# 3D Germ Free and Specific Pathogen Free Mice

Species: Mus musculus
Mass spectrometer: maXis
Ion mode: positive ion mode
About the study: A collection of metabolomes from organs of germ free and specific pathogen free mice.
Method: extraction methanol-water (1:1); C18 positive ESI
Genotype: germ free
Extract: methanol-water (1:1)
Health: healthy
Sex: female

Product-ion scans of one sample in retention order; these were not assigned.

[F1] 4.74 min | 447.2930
strong (>30%): 447.293
medium (5-30%): 87.059 140.029 149.023 164.927 176.980 187.005 201.030 223.083 230.869 247.083 279.105 289.069 341.238

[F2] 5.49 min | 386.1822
strong (>30%): 233.191
medium (5-30%): 109.064 140.957 160.926 216.789 217.157 218.170 225.008 225.038 234.193 269.110 272.191 286.049 320.006

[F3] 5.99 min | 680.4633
strong (>30%): 172.069 177.115 293.173 433.065 475.737 481.033 553.062 581.030 615.041 680.469
medium (5-30%): 200.200 307.092 380.116 532.835

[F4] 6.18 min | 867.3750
strong (>30%): 453.168 454.172
medium (5-30%): 455.171
weak (<5%): 183.117 229.965 242.156 285.052 437.191 438.204 449.653 449.949 454.236 457.179 787.486

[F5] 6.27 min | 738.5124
strong (>30%): 738.504
medium (5-30%): 105.119 112.990 156.044 177.014 256.919 257.174 428.247 438.206 479.787 501.804 601.534 702.098 736.186

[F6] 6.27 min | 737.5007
strong (>30%): 737.501
medium (5-30%): 117.089 118.096 120.092 143.044 167.071 305.252 320.888 367.175 385.265 406.718 437.192 460.218 538.863

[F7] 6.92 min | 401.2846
strong (>30%): 401.286
medium (5-30%): 98.987 104.109 125.098 149.166 182.034 189.063 219.119 295.191 296.293 297.298 298.293 343.205 361.234

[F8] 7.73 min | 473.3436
strong (>30%): 473.343
medium (5-30%): 121.067 175.139 177.017 181.017 184.081 217.047 249.253 264.170 269.159 287.149 314.014 367.204 424.442

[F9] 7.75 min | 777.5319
strong (>30%): 184.075 777.531
medium (5-30%): 47.993 107.095 126.057 140.074 206.087 385.268 386.270 387.289 396.259 529.582 571.591 663.764

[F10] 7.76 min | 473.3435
strong (>30%): 473.345
medium (5-30%): 193.047 219.994 221.039 278.813 326.312 357.210 363.186 378.180 400.663 434.974 440.940 445.258 470.306

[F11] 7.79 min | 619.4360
strong (>30%): 619.434
medium (5-30%): 164.931 237.142 289.176 295.191 321.239 383.093 461.826 465.246 476.773 504.318 587.294 613.748 616.186

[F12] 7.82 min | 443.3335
strong (>30%): 443.336
medium (5-30%): 81.074 109.052 112.057 112.082 121.109 139.076 163.030 181.118 183.097 194.117 227.184 270.245 380.324

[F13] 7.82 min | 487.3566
strong (>30%): 487.357
medium (5-30%): 120.964 127.080 182.920 233.191 245.115 247.098 291.228 343.178 354.113 399.255 412.219 415.114 439.233

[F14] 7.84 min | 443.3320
strong (>30%): 165.085 443.330
medium (5-30%): 107.089 167.075 194.121 203.041 209.082 283.194 311.292 340.275 381.243 403.185 421.832 441.227

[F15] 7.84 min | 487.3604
strong (>30%): 487.358
medium (5-30%): 100.075 165.093 176.060 194.943 209.111 210.109 215.077 228.125 311.292 351.730 387.174 433.304 484.451

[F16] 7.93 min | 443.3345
strong (>30%): 443.334
medium (5-30%): 96.088 101.067 157.108 177.096 189.159 210.116 210.136 242.279 338.680 342.859 385.210 425.376 441.132

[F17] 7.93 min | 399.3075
strong (>30%): 399.309
medium (5-30%): 95.013 160.065 182.064 182.085 202.213 209.051 222.105 243.091 245.041 248.075 265.160 362.959 366.178

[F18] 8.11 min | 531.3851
strong (>30%): 531.383
medium (5-30%): 79.055 115.025 117.091 133.084 143.015 143.039 144.020 147.121 155.030 156.986 280.015 420.238 526.183

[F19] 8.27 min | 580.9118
strong (>30%): 117.094 155.183 157.118 161.085 175.136 196.864 197.115 215.112 215.145 233.175 240.041 291.217 302.210 352.167

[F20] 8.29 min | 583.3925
strong (>30%): 583.395
medium (5-30%): 101.101 117.099 157.106 175.136 233.180 249.075 303.712 305.240 305.269 447.292 527.886 581.351 581.358

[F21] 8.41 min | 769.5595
strong (>30%): 624.507 625.517 626.515 627.533
medium (5-30%): 262.252 313.271 328.326 379.327 385.273 574.548 623.494 628.538 629.530 629.544

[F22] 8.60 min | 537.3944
strong (>30%): 534.340 537.397
medium (5-30%): 85.104 176.079 202.044 253.179 274.136 283.259 330.304 366.144 401.225 422.215 423.209 535.339

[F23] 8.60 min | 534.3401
strong (>30%): 534.340
medium (5-30%): 89.008 140.078 143.016 221.117 222.111 338.826 422.214 423.220 431.173 478.273 488.280 530.347 531.402

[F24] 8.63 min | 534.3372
strong (>30%): 534.339
medium (5-30%): 89.062 143.017 222.108 229.070 250.073 268.120 336.233 390.184 393.217 415.030 422.214 423.220 424.222

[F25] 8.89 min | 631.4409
strong (>30%): 631.441
medium (5-30%): 117.096 165.131 186.123 205.134 216.140 281.194 335.256 341.301 356.072 408.326 418.298 447.294 603.562

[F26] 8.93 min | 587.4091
strong (>30%): 421.252 587.410
medium (5-30%): 107.054 149.059 225.050 244.131 250.145 271.178 280.155 296.333 301.143 365.291 422.260 585.380

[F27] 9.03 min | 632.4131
strong (>30%): 632.415
medium (5-30%): 215.136 244.130 308.141 330.123 408.167 460.258 520.282 525.199 572.397 573.383 576.380 629.398 630.399

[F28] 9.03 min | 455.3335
strong (>30%): 455.335
medium (5-30%): 107.056 109.064 121.102 153.061 181.046 208.933 226.194 230.121 250.064 291.192 301.144 335.137 413.269

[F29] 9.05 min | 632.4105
strong (>30%): 632.412
medium (5-30%): 140.071 244.157 266.027 290.138 348.157 460.268 520.284 520.403 521.277 572.388 573.406 575.343 629.394

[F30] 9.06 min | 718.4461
strong (>30%): 607.326 658.426 718.451
medium (5-30%): 204.142 262.895 337.162 354.174 436.268 547.300 575.512 656.409 659.430 715.444 716.459

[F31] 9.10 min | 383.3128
strong (>30%): 383.312
medium (5-30%): 91.054 93.068 109.104 149.132 156.083 157.100 264.261 322.143 324.321 324.376 325.332 359.936 369.002

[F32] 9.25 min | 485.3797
strong (>30%): 485.378
medium (5-30%): 123.121 125.081 140.069 159.115 171.118 195.119 221.134 237.023 257.078 269.208 317.971 422.421 423.385

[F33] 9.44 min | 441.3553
strong (>30%): 441.354
medium (5-30%): 117.014 135.133 147.114 151.073 167.030 172.166 204.145 219.108 290.097 324.398 326.144 328.203 436.427

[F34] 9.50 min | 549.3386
strong (>30%): 139.077 167.074 183.065 265.073 325.089 377.191 437.214 491.337 549.341
medium (5-30%): 185.083 433.251 438.222 440.224 489.311

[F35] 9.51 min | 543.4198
strong (>30%): 167.071 183.065 185.080 482.379 543.422
medium (5-30%): 139.075 156.066 157.047 165.056 174.076 240.121 258.136 370.257 432.236

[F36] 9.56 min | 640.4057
strong (>30%): 211.099 637.394 638.389 640.408
medium (5-30%): 200.119 223.128 229.147 233.170 243.152 253.109 261.178 279.095 562.365 583.427

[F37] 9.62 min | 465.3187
strong (>30%): 465.318
medium (5-30%): 85.994 97.102 113.061 131.112 141.057 165.054 225.185 281.178 295.062 353.192 363.285 423.317 463.301

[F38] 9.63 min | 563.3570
strong (>30%): 563.353
medium (5-30%): 50.979 169.088 179.072 197.082 264.265 282.280 349.201 391.207 392.208 392.260 504.337 561.320 561.420

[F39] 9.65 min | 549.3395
strong (>30%): 165.055 549.338
medium (5-30%): 119.052 137.059 183.064 205.052 376.185 376.254 434.255 437.209 439.220 489.317 546.371 547.380

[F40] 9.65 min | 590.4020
strong (>30%): 590.401
medium (5-30%): 145.055 151.114 156.118 199.087 222.113 250.063 389.293 436.227 478.280 478.933 529.348 546.396 560.834

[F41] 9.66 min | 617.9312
strong (>30%): 615.446
medium (5-30%): 133.083 144.079 211.096 254.144 292.244 358.669 371.311 388.282 455.237 613.350 614.719 615.578 615.667

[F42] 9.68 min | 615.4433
strong (>30%): 615.440
medium (5-30%): 101.988 133.088 175.095 184.086 221.113 227.127 251.193 257.199 342.215 401.343 494.353 613.337 613.414

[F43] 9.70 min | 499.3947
strong (>30%): 499.396
medium (5-30%): 124.087 138.092 157.103 176.987 249.115 253.101 319.387 329.249 331.326 389.407 454.337 457.348 497.373

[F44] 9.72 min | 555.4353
strong (>30%): 236.129
medium (5-30%): 95.087 150.129 163.113 181.121 193.091 197.084 208.134 209.139 234.115 237.131 254.138 334.120 446.251

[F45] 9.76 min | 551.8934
strong (>30%): 234.113 236.128 252.123 254.136
medium (5-30%): 144.077 183.077 235.117 270.130 295.139 364.247 366.262 549.339 549.372 550.348

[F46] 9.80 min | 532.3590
strong (>30%): 117.094 532.359
medium (5-30%): 103.018 103.044 135.119 144.075 166.090 188.108 215.107 234.113 255.160 259.173 381.799 461.242

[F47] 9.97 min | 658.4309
strong (>30%): 658.429
medium (5-30%): 87.047 110.070 171.098 200.127 203.128 266.135 449.105 465.290 600.439 601.481 607.391 655.466 656.464

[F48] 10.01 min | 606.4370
strong (>30%): 217.124 235.135 258.147 276.160 322.166 336.180 364.177 434.290 606.434
medium (5-30%): 190.126 259.151 277.162 294.166 494.309

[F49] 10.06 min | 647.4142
strong (>30%): 647.411
medium (5-30%): 207.098 217.127 235.133 263.126 264.133 281.140 281.174 282.315 476.272 535.293 538.341 587.393 645.499

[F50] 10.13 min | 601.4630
strong (>30%): 601.465
weak (<5%): 124.058 125.098 146.103 179.069 206.127 262.959 277.197 421.242 432.234 445.283 543.463 578.760 593.331

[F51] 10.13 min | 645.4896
strong (>30%): 645.488
medium (5-30%): 115.078 197.081 235.131 263.130 341.295 342.315 587.390 591.884 643.438
weak (<5%): 257.119 281.141 299.156 342.163

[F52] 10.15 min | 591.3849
strong (>30%): 310.306 479.259 531.366 591.384
medium (5-30%): 149.064 212.065 268.132 286.142 309.326 333.198 419.240 480.258 533.386 588.909

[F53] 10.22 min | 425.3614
strong (>30%): 425.361
weak (<5%): 81.069 83.086 87.046 113.064 193.092 208.201 215.168 243.209 354.174 410.145 410.439 421.205 423.403

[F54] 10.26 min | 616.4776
strong (>30%): 195.069 211.072 213.076 214.085 225.110 265.153 313.292 334.133 392.231 412.225 480.352 543.440 613.439 616.485

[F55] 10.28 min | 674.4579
strong (>30%): 294.134 391.283 421.253 674.456
medium (5-30%): 224.100 239.088 293.169 296.135 335.218 417.309 422.257 477.319 562.324 672.451

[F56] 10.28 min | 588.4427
strong (>30%): 211.060 213.076
medium (5-30%): 139.083 167.069 193.049 194.056 195.067 287.144 307.118 323.181 419.238 479.261 531.360 586.391

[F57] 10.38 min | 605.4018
strong (>30%): 493.276 602.438 603.418 605.402
medium (5-30%): 87.047 164.078 227.092 227.139 251.139 252.203 489.310 495.289 545.383 547.381

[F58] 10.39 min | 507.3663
strong (>30%): 507.365
medium (5-30%): 169.045 205.084 281.101 283.168 292.299 295.277 325.391 357.286 367.827 395.238 504.299 505.306 505.372

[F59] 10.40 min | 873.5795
strong (>30%): 873.578
medium (5-30%): 99.082 200.003 304.190 351.157 355.346 393.161 452.295 466.234 517.181 539.297 812.513 814.559 869.572

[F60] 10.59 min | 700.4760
strong (>30%): 700.477
medium (5-30%): 184.075 258.157 274.148 286.107 293.167 298.188 320.155 339.182 570.481 588.367 640.453 697.469 697.532

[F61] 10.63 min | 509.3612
strong (>30%): 509.361
medium (5-30%): 126.871 133.084 256.259 263.161 283.261 344.146 371.371 397.237 399.321 436.362 467.313 486.118 489.811

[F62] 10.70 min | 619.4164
strong (>30%): 619.417
medium (5-30%): 115.078 228.899 306.232 310.200 486.836 507.294 560.428 616.459 616.583 617.326 617.414 617.498 617.584

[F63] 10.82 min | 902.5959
strong (>30%): 902.594
medium (5-30%): 87.047 136.929 200.121 242.285 342.222 487.256 557.346 822.534 836.658 837.640 838.670 844.572 900.586

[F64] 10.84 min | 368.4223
strong (>30%): 324.324 368.422
medium (5-30%): 76.959 100.078 114.097 133.099 139.110 153.124 183.174 197.980 267.266 275.202 320.306 324.366

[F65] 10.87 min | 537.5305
strong (>30%): 282.278 283.280
medium (5-30%): 108.053 256.188 256.261 281.292 284.285 299.301 311.119 311.282 363.795 381.809 423.263 537.536

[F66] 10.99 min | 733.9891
strong (>30%): 184.075 733.979
medium (5-30%): 127.163 157.122 180.106 185.078 186.136 200.125 321.208 394.164 549.331 623.391 634.321 730.520

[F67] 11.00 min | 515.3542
strong (>30%): 515.355
medium (5-30%): 83.086 124.089 147.119 219.119 345.318 363.803 432.399 469.311 476.222 480.705 513.245 513.343 513.410

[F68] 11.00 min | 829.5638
strong (>30%): 184.076 194.123 215.159 244.176 397.193 472.360 514.254 666.516 667.634 750.595 826.665 829.560
medium (5-30%): 209.125 522.346

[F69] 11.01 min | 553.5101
strong (>30%): 263.267 313.248 314.248 550.751 553.514
medium (5-30%): 87.068 103.101 186.136 243.227 312.240 315.259 358.228 530.498 551.751

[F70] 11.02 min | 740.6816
strong (>30%): 164.046 599.632 603.664 740.674
medium (5-30%): 120.994 200.164 228.873 258.241 265.309 600.632 601.650 697.638 698.629 738.663

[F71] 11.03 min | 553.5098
strong (>30%): 313.249
medium (5-30%): 263.256 313.301 314.251 315.253 550.750 551.752 553.508
weak (<5%): 110.056 193.084 504.727 550.801 550.850 551.468

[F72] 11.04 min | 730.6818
strong (>30%): 184.113 730.677
medium (5-30%): 175.178 206.187 215.215 279.145 281.195 337.221 685.588 686.598 687.592 727.627 728.129 728.670

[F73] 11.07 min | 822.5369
strong (>30%): 819.525 820.530 822.538
medium (5-30%): 131.032 145.098 233.158 245.174 283.113 313.177 340.275 553.390 679.579 738.525 818.564

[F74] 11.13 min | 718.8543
strong (>30%): 577.774 578.775
medium (5-30%): 95.131 184.084 222.256 287.313 335.371 497.492 576.757 579.775 586.644 716.830 716.976 718.857

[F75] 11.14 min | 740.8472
strong (>30%): 164.082 599.762 601.779 603.802 737.829 740.851
medium (5-30%): 81.108 165.082 239.202 577.771 578.779 697.787 736.829 738.860

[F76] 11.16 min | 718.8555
strong (>30%): 577.773 578.775
medium (5-30%): 90.095 129.110 157.197 263.205 281.222 281.308 329.340 452.532 575.762 577.921 579.781 580.785

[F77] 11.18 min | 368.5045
strong (>30%): 324.398
medium (5-30%): 82.964 86.117 109.128 111.143 132.133 133.117 179.226 183.234 230.189 233.091 251.192 256.315 325.401

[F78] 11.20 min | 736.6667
strong (>30%): 184.115 185.117 221.130 239.144 240.143 599.630 733.639 734.650 736.663
medium (5-30%): 157.135 164.045 257.158 623.520 697.627

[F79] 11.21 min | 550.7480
strong (>30%): 550.748
medium (5-30%): 124.110 163.125 184.232 233.131 277.173 317.268 359.215 382.334 394.412 409.052 534.628 548.525 548.581

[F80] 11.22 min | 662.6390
strong (>30%): 662.638
medium (5-30%): 103.039 108.110 181.158 214.213 305.099 333.828 347.084 420.402 438.340 439.246 550.497 551.503 658.653

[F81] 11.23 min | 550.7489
strong (>30%): 550.746
medium (5-30%): 90.998 117.016 159.007 179.143 217.097 237.154 264.326 279.771 305.224 313.258 387.325 456.249 547.607

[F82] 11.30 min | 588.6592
strong (>30%): 588.660
medium (5-30%): 158.999 199.130 203.031 255.230 322.693 389.326 389.384 419.183 473.330 524.099 548.554 585.648 586.581

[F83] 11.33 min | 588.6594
strong (>30%): 588.660
medium (5-30%): 117.114 190.114 285.870 293.269 313.267 330.731 371.321 381.259 401.266 459.424 465.079 570.636 587.029

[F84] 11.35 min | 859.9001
strong (>30%): 208.089 673.806
medium (5-30%): 87.087 184.155 209.120 651.827 674.816 675.798 737.870 788.855 789.849 794.837 795.845 856.959

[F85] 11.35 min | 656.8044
strong (>30%): 588.788 589.793
medium (5-30%): 133.162 135.112 269.240 330.989 415.364 477.520 478.527 478.585 589.454 590.796 613.813 653.645

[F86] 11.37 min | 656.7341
strong (>30%): 588.725 589.730
medium (5-30%): 49.955 105.107 157.150 233.247 262.962 352.365 477.472 479.456 487.478 546.563 580.440 590.722

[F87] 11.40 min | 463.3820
strong (>30%): 251.110 252.110 351.247
medium (5-30%): 106.922 190.086 191.129 239.104 291.259 316.205 319.053 350.239 377.226 461.383 463.382

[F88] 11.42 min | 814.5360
strong (>30%): 588.536 771.491 812.521 814.539
medium (5-30%): 157.113 164.009 184.074 215.148 589.532 612.908 647.613 650.637 673.521 744.541

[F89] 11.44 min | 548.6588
strong (>30%): 264.326
medium (5-30%): 82.085 82.961 95.107 121.131 265.332 267.163 282.341 366.428 453.709 459.759 472.671 546.408 546.518

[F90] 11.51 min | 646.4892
strong (>30%): 211.059 475.305 587.429 588.530
medium (5-30%): 150.082 205.103 282.310 423.214 535.315 588.433 589.534 590.552 609.283 644.351

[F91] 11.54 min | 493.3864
strong (>30%): 381.261 493.385
medium (5-30%): 97.072 175.018 188.957 269.139 308.811 381.318 381.365 382.267 426.792 446.311 474.363 491.325
